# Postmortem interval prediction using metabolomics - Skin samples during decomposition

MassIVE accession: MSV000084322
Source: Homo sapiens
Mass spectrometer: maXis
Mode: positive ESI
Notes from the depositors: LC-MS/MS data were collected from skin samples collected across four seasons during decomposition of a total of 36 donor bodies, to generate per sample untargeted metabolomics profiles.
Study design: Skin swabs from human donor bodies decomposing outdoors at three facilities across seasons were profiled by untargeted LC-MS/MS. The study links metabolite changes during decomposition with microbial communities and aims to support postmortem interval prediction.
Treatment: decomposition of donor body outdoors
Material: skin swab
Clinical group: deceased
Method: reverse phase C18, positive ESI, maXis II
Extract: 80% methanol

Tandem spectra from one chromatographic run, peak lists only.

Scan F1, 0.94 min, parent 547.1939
- LARGE, over 30%: 337.1031
- MEDIUM, 10 to 30%: 149.0316; 163.0791; 208.0660; 233.1106; 337.3136; 338.1086; 339.1101
- SMALL, up to 10%: 201.0759; 233.0314; 245.8868; 332.8815; 335.9729; 344.9149; 365.1300; 366.9965; 381.0792; 389.1586; 400.9845; 450.9020

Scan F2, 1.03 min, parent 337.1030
- LARGE, over 30%: 337.0984
- MEDIUM, 10 to 30%: 321.1609
- SMALL, up to 10%: 133.9920

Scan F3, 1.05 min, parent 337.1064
- LARGE, over 30%: 337.1020
- SMALL, up to 10%: 263.2315; 276.8611; 321.2652; 335.1938

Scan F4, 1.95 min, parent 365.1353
- LARGE, over 30%: 140.0785; 293.1750; 303.0835
- MEDIUM, 10 to 30%: 201.1238; 284.0668; 302.0991

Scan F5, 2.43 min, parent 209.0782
- LARGE, over 30%: 105.0158; 149.0633; 209.0767

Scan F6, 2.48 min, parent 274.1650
- LARGE, over 30%: 109.0692; 114.0405; 114.0569; 160.0632; 209.0620; 211.0697; 214.1457; 223.1216; 227.1831; 257.1505; 258.0453
- MEDIUM, 10 to 30%: 75.0257

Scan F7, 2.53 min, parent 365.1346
- LARGE, over 30%: 365.1363
- SMALL, up to 10%: 86.0978; 123.0368; 167.0345; 181.0662; 206.8286; 251.0971; 259.1014; 322.2256; 333.1153; 339.2324; 347.0828; 349.1219; 362.3663

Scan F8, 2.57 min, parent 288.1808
- LARGE, over 30%: 128.0680; 174.0748; 288.1767
- MEDIUM, 10 to 30%: 95.0752; 113.1001; 146.0833; 175.0645; 242.1750
- SMALL, up to 10%: 76.0168; 151.8321; 154.1109; 228.1133; 242.1498; 286.2051

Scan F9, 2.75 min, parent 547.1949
- LARGE, over 30%: 337.1021
- MEDIUM, 10 to 30%: 233.0734; 338.1077
- SMALL, up to 10%: 205.1295; 220.9671; 227.1820; 253.0714; 272.9367; 277.0581; 289.1582; 293.1530; 295.0569; 305.0100; 317.0770; 348.2719; 351.1560; 375.0338; 376.2249; 407.0587; 483.9324; 504.1845; 513.0977

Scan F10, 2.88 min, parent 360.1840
- LARGE, over 30%: 163.0769
- MEDIUM, 10 to 30%: 105.0325; 161.0670; 164.0769; 165.0609; 303.0864
- SMALL, up to 10%: 109.1015; 137.0894; 143.0997; 150.0484; 161.0484; 162.0660; 175.0698; 191.1186; 205.0861; 231.0774; 283.0930; 301.1609; 307.1454; 344.2474; 358.1084; 358.2343

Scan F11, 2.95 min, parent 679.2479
- LARGE, over 30%: 337.1131; 365.1368
- MEDIUM, 10 to 30%: 338.1064; 366.1364
- SMALL, up to 10%: 105.0668; 169.0503; 170.0488; 182.0956; 193.1272; 195.1079; 235.0142; 255.1042; 325.1199; 338.0757; 339.0900; 351.2162; 353.1378; 362.0231; 365.0695; 366.0816; 367.1095; 367.1493

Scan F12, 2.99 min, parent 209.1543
- LARGE, over 30%: 104.9830; 105.0354; 107.0553; 133.1010; 135.0749; 137.0918; 149.0289; 149.0601; 151.1161; 173.1306; 191.1405; 192.1041; 192.1548
- MEDIUM, 10 to 30%: 105.0497; 122.1399; 126.0973; 153.0918

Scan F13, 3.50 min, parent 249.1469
- LARGE, over 30%: 249.1454
- SMALL, up to 10%: 170.9967; 207.1256; 214.1557; 226.0192; 231.1852

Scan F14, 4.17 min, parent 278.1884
- LARGE, over 30%: 233.1284; 278.1863
- MEDIUM, 10 to 30%: 191.0847; 204.0853; 218.1038; 234.1332
- SMALL, up to 10%: 91.0588; 105.0677; 107.0499; 109.0981; 135.0974; 139.0865; 153.0653; 157.1015; 178.0741; 193.0900; 205.1030; 215.0349; 218.0729; 231.1785; 234.0984; 259.1797

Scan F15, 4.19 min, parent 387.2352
- LARGE, over 30%: 101.0265; 115.0410; 201.1143; 204.0887; 212.1789; 246.0918; 275.1004; 276.0642; 297.1643; 305.2212; 324.2060; 331.1595; 350.2275; 351.2141; 351.2533; 367.2342; 368.2549; 369.1878; 369.2468; 371.2098; 385.2240; 385.2526

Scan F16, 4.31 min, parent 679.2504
- LARGE, over 30%: 337.1031; 365.1335
- MEDIUM, 10 to 30%: 353.2316; 366.1360
- SMALL, up to 10%: 125.0604; 147.1203; 173.0439; 176.1238; 189.0910; 209.1188; 313.1009; 330.1999; 334.1009; 338.1045; 351.2110; 397.2422; 402.1237; 419.2247; 449.1689; 597.3347; 655.3124; 677.4365

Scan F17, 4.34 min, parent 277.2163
- LARGE, over 30%: 95.0894; 107.0896; 157.0668; 181.1385; 208.1394; 233.1372; 235.0925; 243.1708; 256.1029; 257.0858; 261.1997
- MEDIUM, 10 to 30%: 157.0957; 165.9991; 193.0495

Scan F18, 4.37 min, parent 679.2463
- LARGE, over 30%: 337.1028; 365.1325
- MEDIUM, 10 to 30%: 338.1081; 366.1387
- SMALL, up to 10%: 109.0455; 143.0731; 163.1030; 186.1214; 191.0172; 213.1449; 220.1627; 227.1315; 333.1886; 337.0506; 354.1470; 365.2064; 366.1020; 367.1371; 437.1948; 511.1830; 675.4033; 676.3732

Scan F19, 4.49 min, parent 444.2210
- LARGE, over 30%: 125.0971; 227.1259; 233.0791; 239.1277; 409.2167; 427.2387
- MEDIUM, 10 to 30%: 96.0816; 97.0612; 105.0224; 127.0222; 136.0608; 218.1361; 233.0167; 233.0469; 237.1203; 270.1905; 280.1427; 388.1537; 391.1714; 410.2860; 427.1738; 442.2815

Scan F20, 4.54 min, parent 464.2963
- LARGE, over 30%: 168.0600; 169.0736; 170.0821; 226.2156; 248.1283; 279.2221; 428.2804; 432.2604
- MEDIUM, 10 to 30%: 173.1246; 177.0975; 182.0775; 208.0421; 229.0356; 231.0899; 259.1984; 277.2157; 333.2016; 334.2035; 335.1524; 432.2901; 433.2663; 446.3008

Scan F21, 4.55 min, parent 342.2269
- LARGE, over 30%: 163.0758; 342.2218
- MEDIUM, 10 to 30%: 105.0329; 163.0367; 164.0734; 170.1163; 172.1329; 298.2434
- SMALL, up to 10%: 105.0104; 121.1003; 125.0938; 149.0495; 152.1048; 175.1085; 192.1440; 208.1387; 211.1117; 277.1966; 296.2315; 324.2145; 327.1517; 340.0517

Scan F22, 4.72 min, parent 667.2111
- LARGE, over 30%: 337.1092; 353.0983
- MEDIUM, 10 to 30%: 173.1065; 283.1382; 337.0692; 338.1094; 339.1262; 351.1924; 354.1055; 354.2101; 369.1684; 451.4279; 609.2523; 665.3345
- SMALL, up to 10%: 307.1627; 321.1012; 327.1397; 338.0280; 347.1397; 391.0335; 433.2756; 460.2018

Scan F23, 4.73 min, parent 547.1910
- LARGE, over 30%: 337.1065
- MEDIUM, 10 to 30%: 233.0781; 338.1049; 545.3167
- SMALL, up to 10%: 93.0329; 125.0949; 157.1242; 175.1190; 204.0795; 234.0819; 261.0790; 279.1540; 281.1279; 291.2321; 300.2057; 323.0913; 339.1032; 339.1370; 351.1926; 403.2454; 495.2705; 545.2465

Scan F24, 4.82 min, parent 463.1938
- LARGE, over 30%: 463.1880
- MEDIUM, 10 to 30%: 243.0847; 432.2733
- SMALL, up to 10%: 105.0380; 135.1127; 168.1093; 171.1154; 191.1559; 241.0824; 247.1289; 259.2047; 276.1941; 296.2458; 314.1704; 347.0833; 358.1546; 360.1721; 367.1303; 434.2748; 460.2842; 461.2665; 461.2949

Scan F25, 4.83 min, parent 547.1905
- LARGE, over 30%: 337.0992
- MEDIUM, 10 to 30%: 143.1089; 155.0828; 184.0650; 189.1712; 207.0633; 211.1277; 227.0670; 269.1343; 300.1189; 302.1746; 303.1512; 307.1606; 323.1887; 327.2079; 338.0608; 338.1118; 369.1708; 391.2268; 467.2222; 545.2730; 545.3219

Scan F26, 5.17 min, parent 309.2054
- LARGE, over 30%: 97.0711; 123.0775; 165.0427; 175.1120; 176.0553; 180.9911; 189.1164; 203.1068; 204.1062; 239.1820; 263.0612; 263.2092; 273.1949; 275.1880; 289.1853; 291.1900; 293.1815; 293.2131
- MEDIUM, 10 to 30%: 176.1196; 191.1299; 227.1628; 291.1542

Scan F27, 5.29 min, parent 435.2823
- LARGE, over 30%: 417.2813; 435.2816
- MEDIUM, 10 to 30%: 121.0440; 163.0844; 175.1040; 201.1539; 245.0751; 268.1504; 294.2290; 312.1973; 339.2350; 364.1415; 395.2968; 399.3409; 418.2668; 433.3463
- SMALL, up to 10%: 214.1112; 247.2389; 307.2283; 316.2349; 400.2647; 433.2412

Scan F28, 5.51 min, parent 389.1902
- LARGE, over 30%: 353.2701; 389.1881
- MEDIUM, 10 to 30%: 95.0911; 117.0679; 215.1364; 233.0736; 234.0870; 243.2092; 254.2578; 261.1284; 261.2301; 285.0711; 335.1971
- SMALL, up to 10%: 119.0891; 145.1038; 149.0647; 181.1246; 239.1852; 253.2185; 274.1657; 326.2268; 370.2450

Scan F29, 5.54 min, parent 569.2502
- LARGE, over 30%: 337.1023
- MEDIUM, 10 to 30%: 143.1063; 165.0581; 239.1335; 331.1748; 337.0476; 338.0801
- SMALL, up to 10%: 123.0390; 135.0842; 149.0641; 189.0972; 191.1067; 208.0820; 229.0765; 242.9580; 250.0781; 259.1747; 293.1784; 359.1698; 409.2147; 549.3513; 566.3832

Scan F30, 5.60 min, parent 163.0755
- LARGE, over 30%: 163.0778
- MEDIUM, 10 to 30%: 95.0510; 105.0325; 106.0248
- SMALL, up to 10%: 121.0233

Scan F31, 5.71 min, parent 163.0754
- LARGE, over 30%: 105.0342; 163.0785

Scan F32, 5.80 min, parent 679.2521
- LARGE, over 30%: 337.1019; 365.1360
- MEDIUM, 10 to 30%: 338.1070; 366.1397
- SMALL, up to 10%: 173.1072; 337.0310; 359.2063; 363.1995; 367.1356; 367.1910

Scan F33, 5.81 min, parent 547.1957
- LARGE, over 30%: 337.1027
- MEDIUM, 10 to 30%: 233.0802; 338.1043
- SMALL, up to 10%: 175.1572; 215.1364; 234.0779; 237.1110; 263.0810; 270.1703; 303.0929; 319.2425; 335.1857; 363.2659; 545.3115; 545.3514; 545.4318

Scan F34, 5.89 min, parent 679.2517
- LARGE, over 30%: 337.1060; 365.1346; 366.1416
- SMALL, up to 10%: 159.1085; 163.0721; 172.0961; 266.1108; 278.2543; 338.0067; 338.0725; 338.1061; 363.2049; 363.2501; 364.7303; 365.0298; 365.0786; 366.0988; 419.3355; 649.4424; 663.4444

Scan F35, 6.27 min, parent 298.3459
- LARGE, over 30%: 279.2285; 298.3468
- SMALL, up to 10%: 95.0853; 147.1148; 149.1219; 158.1935; 160.9901; 169.0426; 175.1554; 179.1502; 186.2267; 187.2139; 225.1146; 243.2173; 245.2299; 257.2226; 261.2183; 263.2346; 279.1778; 280.2291; 281.2365; 281.2514

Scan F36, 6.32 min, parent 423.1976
- LARGE, over 30%: 423.1937
- MEDIUM, 10 to 30%: 421.3731
- SMALL, up to 10%: 99.0825; 111.1229; 117.0545; 123.0841; 146.0813; 177.0588; 177.1582; 180.9968; 193.0991; 198.1963; 203.1328; 269.0457; 279.1588; 301.9389; 329.2033; 367.1484; 405.2751; 406.3008; 407.3076; 407.3399

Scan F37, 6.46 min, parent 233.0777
- LARGE, over 30%: 105.0626; 151.1446; 160.9937; 179.1003; 187.1449; 199.0462
- MEDIUM, 10 to 30%: 97.9069; 121.1473; 126.9399; 145.0394; 188.2152

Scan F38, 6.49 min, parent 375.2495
- LARGE, over 30%: 375.2539
- MEDIUM, 10 to 30%: 149.0596; 195.1286; 335.1966; 371.2037; 373.3474
- SMALL, up to 10%: 80.9527; 111.0882; 125.1297; 133.0899; 135.1151; 149.0334; 239.1845; 239.2450; 241.1994; 284.2773; 337.1095; 337.3210; 338.1865; 353.1920; 359.2504; 373.2354

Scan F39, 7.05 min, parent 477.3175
- LARGE, over 30%: 247.1305; 335.2180; 477.3163
- MEDIUM, 10 to 30%: 183.0969; 317.2021; 335.1773; 336.2167
- SMALL, up to 10%: 137.1280; 143.1056; 184.0862; 198.9773; 199.0961; 248.1345; 285.2482; 333.2069; 335.1366; 337.2141; 417.3008; 421.3482; 475.3236; 475.3866; 475.4183

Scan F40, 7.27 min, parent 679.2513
- LARGE, over 30%: 337.1029; 365.1366
- MEDIUM, 10 to 30%: 366.1353; 677.4734
- SMALL, up to 10%: 338.1055; 379.2512; 658.4062

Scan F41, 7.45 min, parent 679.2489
- LARGE, over 30%: 337.0973; 365.1283; 366.1382
- MEDIUM, 10 to 30%: 85.0597; 149.0666; 163.1520; 198.1094; 217.1136; 249.2278; 263.1108; 271.1534; 292.2437; 368.1335; 373.2185; 395.1844; 473.3617; 579.3503; 622.4075; 663.5192; 676.5063; 677.3961; 677.4460

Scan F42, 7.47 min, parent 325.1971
- LARGE, over 30%: 97.0944; 156.9725; 211.1351; 227.1643; 231.2195; 235.0858; 254.1212; 265.2677; 275.1405; 307.2450; 307.2878; 323.2039
- MEDIUM, 10 to 30%: 125.0079; 247.0406

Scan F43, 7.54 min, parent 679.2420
- LARGE, over 30%: 337.0987; 365.1348
- MEDIUM, 10 to 30%: 366.1408
- SMALL, up to 10%: 117.0941; 143.0997; 190.0940; 197.0797; 275.2120; 367.1469; 675.4344; 676.3755; 676.4169; 676.4653; 677.3889

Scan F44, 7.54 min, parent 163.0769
- LARGE, over 30%: 105.0325; 163.0764
- SMALL, up to 10%: 103.9431

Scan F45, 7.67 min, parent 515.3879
- LARGE, over 30%: 515.3867
- MEDIUM, 10 to 30%: 513.3479
- SMALL, up to 10%: 95.0896; 109.1016; 133.0833; 167.0470; 173.0892; 191.1579; 227.1288; 245.1430; 245.2310; 257.2315; 267.1627; 339.2759; 339.2950; 367.1544; 371.1814; 372.2174; 381.2971; 435.3179; 495.2783; 495.3514

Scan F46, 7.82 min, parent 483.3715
- LARGE, over 30%: 483.3744
- SMALL, up to 10%: 101.0573; 125.1022; 142.0851; 185.0823; 193.1131; 201.0746; 203.1442; 204.1286; 227.1167; 230.1548; 239.2236; 249.2192; 313.2601; 341.3118; 361.3415; 421.3627; 425.3580; 465.3724; 466.3793; 481.2518; 481.3640

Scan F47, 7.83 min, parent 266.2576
- LARGE, over 30%: 95.0731; 95.0843; 121.1033; 149.1190; 177.1663; 181.1526; 221.1391; 247.2112; 247.2336; 248.2383; 249.1156
- MEDIUM, 10 to 30%: 107.0884; 135.1164; 263.1989

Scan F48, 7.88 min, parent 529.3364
- LARGE, over 30%: 189.1098; 227.1210; 245.1494; 246.1381; 251.0421; 252.0597; 269.0740; 310.0591; 353.1773; 381.1843; 509.3816; 510.3905
- MEDIUM, 10 to 30%: 178.1303; 182.1187; 240.0569; 245.1226; 251.1212; 325.1210; 339.2947; 425.2636; 455.2786; 510.3387

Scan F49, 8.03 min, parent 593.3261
- LARGE, over 30%: 593.3262
- MEDIUM, 10 to 30%: 107.0710; 139.1065; 140.1089; 177.1145; 178.1156; 217.1535; 221.1053; 240.2014; 257.0189; 261.1224; 313.2273; 355.0529; 391.2086; 437.2365; 538.2292; 590.4430; 591.3685; 591.4678
- SMALL, up to 10%: 249.2510; 277.2194; 389.1011

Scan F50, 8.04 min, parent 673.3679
- LARGE, over 30%: 407.1961; 671.4943; 673.3680
- MEDIUM, 10 to 30%: 175.1368; 319.2267; 543.2484; 670.4443; 671.3766; 671.4423
- SMALL, up to 10%: 155.1301; 159.1233; 164.0282; 185.1305; 233.1798; 243.0680; 252.1752; 291.1876; 297.1515; 337.0845; 367.2742; 499.2476; 670.9479

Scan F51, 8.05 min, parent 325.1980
- LARGE, over 30%: 325.1986
- SMALL, up to 10%: 179.1429; 182.1700; 189.8887; 255.2358; 265.2110; 265.2687; 267.1090; 270.2172; 291.1771; 291.2599; 307.1555; 307.2373; 308.2079; 310.1184; 323.3196

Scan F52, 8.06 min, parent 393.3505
- LARGE, over 30%: 81.0720; 105.0683; 117.0657; 125.1237; 145.0884; 145.1080; 147.1165; 157.1004; 159.1220; 179.1842; 187.1433; 195.1240; 199.1489; 241.1947; 243.2103; 253.1744; 255.2237; 269.1918; 269.2224; 309.2584; 335.1566; 377.3248

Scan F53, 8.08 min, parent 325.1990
- LARGE, over 30%: 325.1983
- SMALL, up to 10%: 125.1355; 143.1403; 153.0701; 186.2192; 205.1611; 227.1485; 232.1827; 233.1889

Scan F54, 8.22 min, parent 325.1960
- LARGE, over 30%: 325.1965
- MEDIUM, 10 to 30%: 111.1162; 224.1864; 256.2625; 285.2664; 286.2766; 303.2943
- SMALL, up to 10%: 125.0963; 137.0013; 183.1375; 215.2140; 242.1568; 256.2107; 265.2536; 267.1228; 267.1647; 267.2603; 281.2195; 283.2671; 307.2595

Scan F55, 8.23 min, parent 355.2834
- LARGE, over 30%: 97.0519; 100.0936; 121.0665; 135.0771; 135.1149; 141.1253; 155.1084; 209.1369; 225.1751; 245.1909; 257.2109; 309.2780; 313.2969; 331.2988; 332.2791; 353.3058; 353.3466
- MEDIUM, 10 to 30%: 118.1102; 169.1170

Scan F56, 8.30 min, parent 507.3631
- LARGE, over 30%: 505.3432; 507.3692
- MEDIUM, 10 to 30%: 97.0933; 155.0829; 158.1340; 173.1364; 205.2001; 207.0998; 213.1584; 229.0775; 244.1965; 245.1356; 290.2281; 310.2302; 320.2885; 336.1881; 390.2241; 431.3054; 456.5000; 468.3000; 491.2501; 505.3970

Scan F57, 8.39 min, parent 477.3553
- LARGE, over 30%: 110.1062; 134.0692; 189.0978; 229.1984; 238.2155; 289.2592; 475.3252; 477.3573
- MEDIUM, 10 to 30%: 149.1335; 153.1028; 164.1140; 169.1510; 178.1288; 212.1125; 218.1470; 233.2240; 252.1440; 257.1038; 322.2803; 333.2405; 443.3802; 474.3008

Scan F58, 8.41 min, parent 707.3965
- LARGE, over 30%: 707.3904
- MEDIUM, 10 to 30%: 333.0445; 365.1386; 651.3261
- SMALL, up to 10%: 115.0801; 173.1215; 175.1353; 234.1686; 267.0171; 287.0144; 287.0362; 291.1516; 314.9786; 338.0941; 366.1354; 475.1891; 575.2933; 576.3046; 577.2576; 653.3204; 705.3868; 705.4963

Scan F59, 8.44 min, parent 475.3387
- LARGE, over 30%: 149.0524; 305.1236; 361.1948; 362.2030; 417.2591; 473.2889; 473.3207; 473.3739
- MEDIUM, 10 to 30%: 95.0741; 121.0114; 125.0776; 229.0922; 249.0280; 249.0519; 258.2152; 307.2242; 307.2625; 361.1416; 417.1454; 417.1926; 458.2023; 458.9482

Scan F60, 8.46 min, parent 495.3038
- LARGE, over 30%: 495.3088
- SMALL, up to 10%: 114.0680; 114.0979; 143.1153; 167.1458; 184.1434; 191.1458; 203.1037; 229.1492; 249.1930; 254.2480; 261.2123; 263.2292; 348.2840; 354.2703; 433.3276; 456.3557; 477.3406; 491.3923; 492.3158; 492.3978; 493.3894

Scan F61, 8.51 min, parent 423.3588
- LARGE, over 30%: 95.0734; 97.1060; 143.0962; 149.1352; 163.1356; 173.1365; 199.0024; 205.1655; 205.2037; 209.0561; 228.2840; 231.1246; 237.0518; 239.1269; 245.1953; 252.0551; 272.2383; 389.3613; 407.3260; 408.3539; 408.4147; 421.3474

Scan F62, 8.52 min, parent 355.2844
- LARGE, over 30%: 120.0902; 239.1131; 261.1213; 311.1876; 335.3351; 337.2810; 353.1658
- MEDIUM, 10 to 30%: 222.0559; 333.1983; 339.0749

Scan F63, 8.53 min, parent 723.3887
- LARGE, over 30%: 556.2037; 708.5480; 720.5869; 721.5073; 723.3893
- MEDIUM, 10 to 30%: 97.0682; 159.1305; 179.1153; 189.0964; 251.1328; 253.1963; 255.2301; 277.2206; 288.2515; 348.2236; 518.4605; 522.2053; 555.1960; 611.2712; 667.3435; 679.4654; 721.3700
